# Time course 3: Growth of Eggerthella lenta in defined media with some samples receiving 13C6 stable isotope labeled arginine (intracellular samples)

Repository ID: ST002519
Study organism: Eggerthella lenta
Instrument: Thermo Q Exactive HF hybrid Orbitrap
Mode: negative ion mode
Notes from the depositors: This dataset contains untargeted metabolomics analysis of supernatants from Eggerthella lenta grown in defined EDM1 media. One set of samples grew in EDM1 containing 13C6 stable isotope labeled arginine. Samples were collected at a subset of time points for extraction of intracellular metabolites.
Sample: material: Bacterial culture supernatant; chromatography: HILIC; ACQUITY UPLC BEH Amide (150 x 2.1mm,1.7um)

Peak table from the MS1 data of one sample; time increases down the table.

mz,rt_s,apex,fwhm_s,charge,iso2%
225.9268,667,7.3e3,14,-,-
91.0301,667,6.9e3,32,-,-
201.8480,668,6.9e3,53,-,-
302.8991,669,6.9e3,44,-,-
146.9686,670,2.4e4,5,-,-
233.9363,670,6.8e3,27,-,-
146.9614,670,1.5e4,4,-,-
61.9896,671,9.6e3,6,-,-
116.0593,671,7.3e3,5,-,-
175.0005,671,7.0e3,5,-,-
172.8303,672,2.0e4,34,-,-
147.0003,672,1.4e4,5,-,-
148.9102,672,7.2e3,4,-,-
61.9976,673,2.2e4,5,-,-
128.0087,674,9.5e3,47,-,-
89.0090,674,7.0e3,69,-,-
100.9051,675,1.1e4,11,-,-
212.0868,675,8.5e3,6,-,-
136.8722,675,7.7e3,61,-,-
114.9899,675,7.5e3,33,-,-
146.9727,676,1.6e4,24,-,-
117.0431,676,1.6e4,10,-,-
174.8288,676,9.1e3,21,-,-
263.8557,678,7.8e3,15,-,-
349.8594,679,7.1e3,19,-,-
112.9890,681,9.2e3,3,-,-
146.9690,682,2.4e4,17,-,-
90.9988,682,1.5e4,5,-,-
180.9815,682,6.9e3,16,-,-
116.0121,682,1.1e4,32,-,-
173.0820,683,7.3e3,35,-,-
178.8651,683,6.9e3,36,-,-
100.9050,684,1.0e4,4,-,-
132.8395,684,7.2e3,30,-,-
244.8847,685,8.2e3,58,-,-
113.0088,686,8.4e3,10,-,-
146.9613,687,1.7e4,25,-,-
191.9284,687,1.0e4,32,-,-
158.0459,688,8.6e3,34,-,-
178.8153,688,7.2e3,29,-,-
147.0000,689,2.0e4,10,-,-
230.7663,692,7.3e3,4,-,-
91.0002,693,1.6e4,7,-,-
116.9962,695,1.4e4,44,-,-
91.0203,696,4.0e4,6,-,-
91.0065,696,3.2e4,25,-,-
132.8398,696,7.1e3,29,-,-
117.0436,697,1.1e4,3,-,-
116.0592,697,9.2e3,3,-,-
154.9743,697,3.6e4,30,-,-
177.0405,697,6.9e3,12,-,-
180.9817,698,9.0e3,25,-,-
100.9052,698,8.6e3,18,-,-
207.0263,698,7.5e3,22,-,-
157.0506,698,6.9e3,30,-,-
100.0405,700,6.9e3,48,-,-
90.9884,701,3.9e4,5,-,-
150.9829,701,2.0e4,25,-,-
242.1764,701,7.0e3,29,-,-
207.9761,702,2.6e4,28,-,-
146.9714,702,1.4e4,14,-,-
134.9880,702,8.2e3,18,-,-
128.0375,702,7.6e3,16,-,-
152.9786,703,5.7e4,32,-,-
348.8594,703,1.3e4,36,-,-
89.0398,703,7.5e3,88,-,-
232.9522,703,7.4e3,23,-,-
207.0282,703,7.0e3,26,-,-
132.8968,703,6.8e3,10,-,-
162.9829,704,6.8e3,13,-,-
146.9686,705,2.2e4,16,-,-
257.9593,705,1.0e4,12,-,-
206.9177,705,7.2e3,28,-,-
394.8403,705,7.1e3,12,-,-
178.9336,706,8.6e3,15,-,-
128.0090,706,7.5e3,33,-,-
181.9769,707,1.2e4,21,-,-
91.0188,709,3.7e4,7,-,-
61.9792,710,2.5e4,11,-,-
234.8559,712,7.8e3,12,-,-
146.9981,715,2.4e4,8,-,-
117.0243,715,8.0e3,31,-,-
